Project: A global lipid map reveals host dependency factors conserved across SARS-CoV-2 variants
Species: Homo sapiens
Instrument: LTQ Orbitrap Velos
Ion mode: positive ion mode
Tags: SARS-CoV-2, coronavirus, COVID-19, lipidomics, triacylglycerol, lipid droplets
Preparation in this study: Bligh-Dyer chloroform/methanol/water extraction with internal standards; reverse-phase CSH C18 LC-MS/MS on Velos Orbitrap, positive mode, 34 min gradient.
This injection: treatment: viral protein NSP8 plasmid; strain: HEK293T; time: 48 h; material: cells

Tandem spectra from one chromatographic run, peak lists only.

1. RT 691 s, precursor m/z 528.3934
385.179=0.76;368.951=0.48;330.205=1.00;329.128=0.43;323.976=0.44;295.177=0.48;283.973=0.41;243.869=0.45;131.096=0.42

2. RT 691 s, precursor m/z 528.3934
519.611=1.00;516.130=0.17;512.444=0.08;511.408=0.43;510.711=0.44;509.586=0.17;493.481=0.22;470.505=0.29;469.118=0.27;452.415=0.29;448.068=0.08;446.357=0.18;443.544=0.11;441.934=0.08;441.284=0.18;429.249=0.09;393.126=0.43;389.388=0.06;371.262=0.06;330.242=0.41;308.996=0.11;295.219=0.80;271.227=0.11;262.169=0.10;230.267=0.10;178.123=0.14;133.102=0.06;95.133=0.07

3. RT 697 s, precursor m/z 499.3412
486.244=0.15;482.416=0.16;481.560=1.00;480.865=0.36;478.165=0.26;458.227=0.26;448.444=0.15;442.135=0.25;441.018=0.73;439.359=0.33;425.126=0.22;417.241=0.81;403.224=0.17;370.314=0.10;367.345=0.19;365.333=0.14;332.340=0.12;327.258=0.19;313.311=0.13;311.161=0.15;305.256=0.17;282.963=0.42;255.242=0.09;243.240=0.25;242.245=0.13;234.929=0.10;211.013=0.11;185.155=0.15

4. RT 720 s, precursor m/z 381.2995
381.357=0.26;381.302=0.49;381.261=0.01;381.239=0.01;381.206=0.01;380.352=1.00;380.312=0.02;380.282=0.03

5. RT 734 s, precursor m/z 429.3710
412.397=0.09;411.353=0.25;405.469=0.05;397.298=0.04;393.425=0.11;385.123=0.06;379.289=0.14;371.105=0.61;369.260=0.08;361.079=0.06;347.927=0.05;347.077=0.09;345.017=0.05;344.104=0.06;343.321=0.19;342.105=0.35;341.128=1.00;319.007=0.12;309.378=0.07;286.872=0.05;270.976=0.07;262.282=0.05;239.272=0.07;199.218=0.07;181.176=0.05;165.123=0.08;145.082=0.09;125.166=0.05

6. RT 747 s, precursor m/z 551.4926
506.317=0.21;462.156=0.35;387.377=0.23;362.835=0.23;347.013=0.20;333.653=0.23;293.259=1.00;239.237=0.27;228.078=0.21;221.282=0.22;207.171=0.19;147.193=0.19;123.086=0.19;120.964=0.20;109.101=0.37

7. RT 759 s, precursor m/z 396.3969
384.034=0.31;380.016=0.18;379.345=0.67;378.428=1.00;369.420=0.18;364.397=0.46;361.275=0.37;352.358=0.40;337.011=0.19;336.302=0.82;314.240=0.48;311.241=0.42;290.309=0.19;258.199=0.43;253.040=0.20;239.190=0.17;236.293=0.23;222.219=0.22;168.161=0.13;167.040=0.41;155.151=0.16;144.087=0.24;111.052=0.41;110.003=0.14;109.135=0.18;100.965=0.15;97.061=0.29;85.073=0.16

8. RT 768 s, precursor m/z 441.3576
423.481=0.14;395.685=0.05;383.255=0.09;380.464=0.04;377.445=0.04;367.197=0.04;364.707=0.05;359.235=0.07;354.416=0.07;340.318=0.04;338.415=0.09;336.701=0.04;335.277=0.04;328.676=0.06;325.314=0.05;321.165=0.05;315.185=1.00;309.306=0.06;301.376=0.05;293.255=0.04;283.282=0.06;274.254=0.06;269.223=0.03;263.293=0.03;253.131=0.05;221.224=0.03;177.103=0.04;133.118=0.11

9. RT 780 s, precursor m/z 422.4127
405.312=0.53;404.412=1.00;378.259=0.14;364.263=0.30;357.892=0.78;338.276=0.56;337.351=0.14;336.226=0.15;335.107=0.18;332.227=0.28;331.396=0.31;311.249=0.23;309.234=0.25;308.269=0.19;307.091=0.15;306.267=0.17;305.209=0.18;295.320=0.54;294.251=0.23;283.007=0.16;282.215=0.25;278.882=0.18;271.213=0.33;249.093=0.32;222.209=0.24;179.098=0.15;155.038=0.22;109.115=0.21

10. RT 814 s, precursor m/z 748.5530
731.568=0.03;730.567=0.15;729.469=0.03;706.992=0.02;690.502=0.03;688.390=0.04;687.332=0.03;665.776=0.04;628.422=0.03;607.688=0.04;582.435=0.03;554.303=0.02;538.423=0.02;522.340=0.74;521.051=0.03;516.922=0.07;512.386=0.02;504.356=0.47;494.310=1.00;493.292=0.03;476.322=0.52;468.419=0.02;464.519=0.03;410.060=0.02;184.085=0.97

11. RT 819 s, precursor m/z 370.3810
352.322=0.77;310.313=1.00;288.354=0.49;237.283=0.42;225.997=0.37;158.827=0.38;90.904=0.41

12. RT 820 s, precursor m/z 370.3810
353.316=0.59;352.333=0.66;350.699=0.02;328.306=0.05;326.997=0.04;326.180=0.08;311.362=0.15;310.309=0.13;309.367=0.06;299.200=0.03;296.271=0.03;284.213=0.06;240.235=0.05;234.114=0.02;231.098=0.04;227.055=1.00;206.121=0.02;177.105=0.02;148.096=0.03;135.010=0.02;111.140=0.03;106.116=0.06;89.101=0.03

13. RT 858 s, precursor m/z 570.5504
554.016=0.03;553.384=0.36;552.564=0.09;525.563=0.04;514.700=0.04;512.615=0.04;511.268=0.04;496.558=0.09;488.544=0.08;477.513=0.04;385.331=0.04;371.265=0.08;328.343=0.14;283.305=0.03;272.276=1.00;254.286=0.31;225.181=0.46;209.219=0.05;207.266=0.05;177.160=0.04;157.117=0.04;149.101=0.04;144.165=0.04;136.978=0.06;135.111=0.10;131.042=0.04;122.097=0.04;120.976=0.05

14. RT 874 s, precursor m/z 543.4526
525.389=0.05;483.519=0.04;345.406=0.20;344.326=0.98;317.261=0.16;316.258=1.00

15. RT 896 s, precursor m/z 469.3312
460.840=0.08;452.417=0.15;451.423=0.21;437.385=0.03;411.071=0.05;410.075=0.08;409.218=0.22;402.315=0.03;395.392=0.06;393.308=0.03;387.104=0.11;380.882=0.09;377.187=0.03;367.329=0.04;351.227=0.05;342.199=0.07;339.197=0.04;337.286=0.05;329.191=1.00;315.148=0.05;313.100=0.03;304.974=0.04;283.210=0.08;279.097=0.03;239.079=0.06;237.026=0.03;188.963=0.03;171.147=0.09

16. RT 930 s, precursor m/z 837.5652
820.626=0.41;819.742=0.31;801.692=0.13;793.655=0.12;780.444=0.12;779.638=0.21;778.517=0.15;777.553=0.37;776.285=0.13;769.321=0.12;755.359=0.30;744.292=0.11;721.470=0.14;696.571=0.11;692.444=0.13;658.706=0.16;652.638=1.00;651.667=0.19;650.517=0.15;594.661=0.19;554.380=0.12;531.512=0.14;483.372=0.13;463.120=0.15;431.197=0.13;406.359=0.11;313.374=0.15;194.938=0.13

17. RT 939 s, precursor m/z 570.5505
553.563=0.06;552.583=0.03;514.566=0.05;496.495=0.09;371.217=0.03;328.282=0.13;283.213=0.02;272.280=1.00;271.334=0.03;254.297=0.21;225.125=0.56;207.212=0.04;172.211=0.04;165.131=0.02;163.105=0.04;159.098=0.02;158.172=0.05;151.131=0.05;149.042=0.05;137.112=0.02;135.109=0.12;125.085=0.03;123.133=0.07;121.110=0.04

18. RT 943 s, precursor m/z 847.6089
847.601=0.97;830.683=0.36;829.511=1.00;828.634=0.24;803.337=0.25;789.582=0.86;787.342=0.86;786.017=0.24;765.398=1.00;762.291=0.44;761.530=0.28;735.658=0.83;686.467=0.24;662.731=0.63;661.678=0.36;648.599=0.23;647.852=0.24;632.504=0.33;587.780=0.30;583.093=0.32;566.468=0.45;548.638=0.38;517.205=0.73;516.155=0.38;509.341=0.39;505.128=0.24;491.149=0.23;459.312=0.22

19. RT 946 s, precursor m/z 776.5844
758.579=0.07;717.543=0.10;522.348=1.00;504.341=0.45;184.012=0.39

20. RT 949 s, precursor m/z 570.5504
553.507=0.02;514.620=0.03;496.531=0.14;328.329=0.14;283.288=0.03;272.321=1.00;225.157=0.48;207.226=0.05;176.957=0.02;158.201=0.04;153.059=0.02;151.107=0.05;149.099=0.07;137.130=0.03;135.037=0.11;125.163=0.03;123.145=0.06;121.040=0.05

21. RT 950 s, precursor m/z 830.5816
813.711=0.06;812.580=0.27;811.772=0.10;794.688=0.03;788.607=0.03;772.691=0.03;771.602=0.05;770.881=0.03;756.484=0.02;749.234=0.06;748.499=0.05;744.416=0.17;743.400=1.00;689.572=0.06;645.636=0.03;571.657=0.12;570.571=0.18;541.323=0.03;524.571=0.06;523.612=0.04;517.578=0.03;492.392=0.03;491.280=0.06;475.194=0.03;463.220=0.10;433.095=0.03;413.146=0.03;265.963=0.05

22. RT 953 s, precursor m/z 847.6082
830.384=0.18;829.491=0.37;789.497=0.59;788.742=0.27;787.741=0.23;774.491=0.12;765.613=0.19;762.653=0.14;746.607=0.68;745.986=0.19;731.460=0.17;684.353=0.12;648.601=0.43;627.755=0.13;626.631=0.37;592.565=0.20;587.450=0.24;570.888=0.16;565.294=0.22;564.316=0.13;509.269=0.23;488.253=0.14;483.535=0.12;461.312=0.13;443.095=0.14;291.187=0.26;283.169=0.71;221.975=1.00

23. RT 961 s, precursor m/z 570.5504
553.479=0.08;496.524=0.14;328.369=0.14;272.305=1.00;271.324=0.03;254.189=0.22;225.193=0.50;207.172=0.06;172.218=0.04;149.144=0.06;137.116=0.04;135.097=0.10;123.149=0.07;121.103=0.05

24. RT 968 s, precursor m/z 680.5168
186.079=0.14;185.078=0.29;184.075=1.00;184.051=0.02

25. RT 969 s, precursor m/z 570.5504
570.558=0.07;514.607=0.03;496.551=0.12;328.309=0.12;272.280=1.00;271.320=0.06;254.298=0.21;225.170=0.51;207.144=0.05;172.167=0.04;163.149=0.04;158.154=0.03;153.114=0.02;149.025=0.08;137.079=0.05;135.037=0.08;125.116=0.02;123.036=0.05;121.090=0.05

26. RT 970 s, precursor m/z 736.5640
719.594=0.06;718.533=0.22;679.281=0.03;678.643=0.25;677.541=0.04;595.459=1.00;581.435=0.05;551.592=0.04;464.375=0.03;450.350=0.03;341.278=0.04;340.279=0.04;339.361=0.02;283.340=0.02;184.145=0.04

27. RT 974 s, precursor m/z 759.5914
741.952=0.06;701.534=1.00;700.582=0.19;699.935=0.17;697.742=0.05;642.706=0.10;641.679=0.02;618.691=0.06;475.449=0.03;184.177=0.05

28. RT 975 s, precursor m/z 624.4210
611.764=0.08;607.503=0.07;606.584=0.13;605.731=0.05;596.811=0.03;566.541=0.05;563.378=0.04;537.351=1.00;536.229=0.02;506.132=0.05;505.438=0.13;499.514=0.10;445.208=0.02;426.960=0.04;425.272=0.08;408.694=0.04;357.176=0.06;349.249=0.04;340.369=0.04;339.308=0.07;304.123=0.03;295.017=0.03;282.969=0.03;253.960=0.07;228.196=0.03;221.121=0.06;153.052=0.04;128.052=0.02

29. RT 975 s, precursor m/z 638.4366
514.463=0.45;474.471=0.02;146.983=0.11;102.128=1.00

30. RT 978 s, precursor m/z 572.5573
555.538=0.07;554.544=0.04;498.572=0.15;497.598=0.07;330.367=0.06;329.297=0.14;328.403=0.04;274.275=0.35;273.268=1.00;272.278=0.72;256.289=0.07;254.279=0.15;227.180=0.10;226.251=0.33;225.196=0.45;207.173=0.04;153.064=0.05;152.159=0.04;151.143=0.05;150.172=0.06;149.111=0.09;137.045=0.09;136.086=0.09;135.144=0.09;126.102=0.05;124.129=0.06;123.036=0.07;121.130=0.05

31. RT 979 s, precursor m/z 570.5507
514.562=0.04;496.558=0.10;328.320=0.12;310.284=0.02;283.289=0.03;272.259=1.00;271.262=0.05;254.256=0.21;225.139=0.50;207.138=0.05;158.182=0.04;153.094=0.02;151.122=0.03;149.057=0.07;137.118=0.06;135.020=0.10;125.141=0.03;123.128=0.07;121.064=0.06

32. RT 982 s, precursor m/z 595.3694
580.734=0.29;577.538=0.89;576.558=1.00;564.453=0.31;563.292=0.62;559.499=0.79;551.629=0.19;537.186=0.68;535.346=0.38;534.345=0.35;523.410=0.45;510.982=0.20;510.123=0.28;491.440=0.18;459.207=0.28;457.350=0.22;437.329=0.45;409.320=0.29;368.920=0.34;365.072=0.19;359.435=0.63;351.088=0.26;339.285=0.36;335.042=0.18;310.333=0.45;292.196=0.25;137.123=0.24;123.042=0.19

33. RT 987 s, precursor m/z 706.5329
186.079=0.13;185.078=0.28;184.099=0.02;184.075=1.00

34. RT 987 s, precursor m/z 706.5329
186.030=0.16;185.022=0.33;184.021=1.00

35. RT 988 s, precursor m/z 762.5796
744.378=0.27;719.255=0.11;718.404=0.04;717.344=0.04;704.599=0.84;703.737=0.21;702.713=0.12;700.460=0.07;681.670=0.04;621.494=1.00;603.572=0.06;597.443=0.06;594.247=0.04;577.596=0.38;575.438=0.04;563.522=0.55;505.426=0.04;496.218=0.04;476.355=0.23;452.230=0.05;450.357=0.04;436.419=0.04;423.327=0.05;422.257=0.03;387.285=0.04;339.276=0.04;184.043=0.60;175.090=0.05

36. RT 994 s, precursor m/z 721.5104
703.549=0.18;702.845=0.08;692.595=0.12;691.732=1.00;677.259=0.08;663.885=0.07;662.531=0.06;661.804=0.11;623.474=0.12;620.546=0.06;617.374=0.06;607.956=0.26;601.470=0.10;597.582=0.36;595.043=0.14;589.511=0.06;580.734=0.07;536.452=0.44;535.390=0.06;521.467=0.10;462.274=0.11;459.400=0.08;438.212=0.08;437.254=0.06;395.760=0.06;339.675=0.10;185.126=0.06;184.097=0.25

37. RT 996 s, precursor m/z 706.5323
186.079=0.12;185.078=0.26;184.074=1.00

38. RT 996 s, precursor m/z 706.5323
186.036=0.12;185.037=0.28;184.049=1.00

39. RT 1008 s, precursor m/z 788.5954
771.412=0.09;770.542=0.35;752.497=0.05;732.445=0.08;730.591=1.00;729.598=0.30;728.647=0.34;712.540=0.08;701.527=0.08;694.430=0.06;670.570=0.05;669.460=0.06;653.264=0.05;647.563=0.33;610.655=0.26;605.413=0.05;603.778=0.20;602.960=0.06;589.665=0.20;577.702=0.26;532.644=0.05;523.475=0.05;476.372=0.11;455.433=0.07;405.271=0.05;388.173=0.07;309.205=0.05;184.132=0.37

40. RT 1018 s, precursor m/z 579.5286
505.558=0.21;504.523=0.06;323.236=0.13;322.267=0.16;321.315=0.11;267.257=0.39;266.239=1.00;265.225=0.76;249.279=0.09;248.234=0.18;247.306=0.13;241.246=0.12;240.178=0.46;239.225=0.49;237.276=0.08;222.236=0.07;165.180=0.10;163.138=0.09;153.090=0.06;152.195=0.07;151.144=0.08;150.112=0.09;149.158=0.16;138.182=0.06;137.129=0.08;136.124=0.09;135.049=0.11;121.083=0.07

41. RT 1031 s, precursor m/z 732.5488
482.405=0.02;186.065=0.11;185.039=0.26;184.081=1.00

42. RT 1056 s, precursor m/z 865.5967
848.591=0.06;847.570=0.43;830.684=0.04;806.452=0.09;805.576=0.20;801.379=0.05;783.468=0.20;780.508=0.21;778.601=0.06;767.643=0.09;762.154=0.04;753.633=0.15;722.595=0.07;706.567=0.04;680.665=1.00;679.542=0.04;677.486=0.05;652.517=0.04;638.345=0.06;628.600=0.04;609.429=0.05;583.139=0.07;579.558=0.12;578.702=0.06;577.509=0.10;490.337=0.04;287.163=0.07;264.120=0.06

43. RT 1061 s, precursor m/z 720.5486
702.576=0.05;596.520=0.05;185.996=0.09;184.979=0.27;183.973=1.00

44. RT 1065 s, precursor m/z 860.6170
778.546=0.03;773.510=0.04;772.499=0.03;719.473=0.04;675.532=0.18;653.553=0.17;595.473=0.09;573.493=0.03;554.062=0.02;547.438=0.02;459.242=0.02;344.134=0.02;334.093=0.02;323.048=0.03;283.021=0.09;264.271=0.06;207.999=1.00;195.767=0.02;146.983=0.09;120.967=0.18;110.022=0.03

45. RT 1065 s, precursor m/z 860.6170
843.521=0.03;842.694=0.06;802.663=0.11;801.782=0.08;800.650=0.07;778.554=1.00;773.556=0.52;772.639=0.24;762.673=0.10;759.650=0.03;758.704=0.03;740.547=0.06;698.626=0.09;693.772=0.05;675.594=0.79;674.750=0.17;673.529=0.03;653.625=0.22;652.728=0.03;603.589=0.22;599.654=0.02;577.695=0.05;536.477=0.11;518.469=0.08;283.066=0.05;264.189=0.03;258.020=0.15;208.000=0.23

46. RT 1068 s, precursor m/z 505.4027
497.026=0.08;493.805=0.18;489.058=0.07;488.330=0.57;487.387=1.00;477.490=0.09;476.426=0.05;473.196=0.05;461.460=0.04;460.686=0.04;443.108=0.08;434.897=0.09;428.715=0.06;427.774=0.07;423.417=0.04;379.258=0.08;377.927=0.04;358.354=0.08;339.310=0.07;329.377=0.03;325.256=0.04;323.237=0.07;304.732=0.07;285.169=0.18;281.009=0.07;223.154=0.06;209.149=0.05;155.138=0.05

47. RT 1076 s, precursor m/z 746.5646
746.575=0.07;728.442=0.02;687.532=0.05;622.533=0.13;605.520=0.02;388.251=0.03;186.104=0.12;185.053=0.33;184.033=1.00

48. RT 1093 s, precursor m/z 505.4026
496.948=0.52;488.389=1.00;487.578=0.91;486.838=0.45;473.498=0.11;471.460=0.15;469.751=0.11;449.355=0.09;438.425=0.16;431.402=0.10;429.394=0.13;428.787=0.13;423.070=0.23;421.271=0.06;417.190=0.12;416.038=0.11;413.256=0.13;411.451=0.09;409.088=0.07;376.439=0.11;294.103=0.26;293.254=0.06;273.820=0.11;267.337=0.06;248.172=0.09;229.780=0.11;199.211=0.08;169.210=0.06

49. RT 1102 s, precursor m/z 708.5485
186.079=0.12;185.078=0.25;184.074=1.00

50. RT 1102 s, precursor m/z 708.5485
186.016=0.11;185.005=0.29;184.017=1.00

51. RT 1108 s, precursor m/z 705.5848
186.079=0.13;185.078=0.30;184.074=1.00
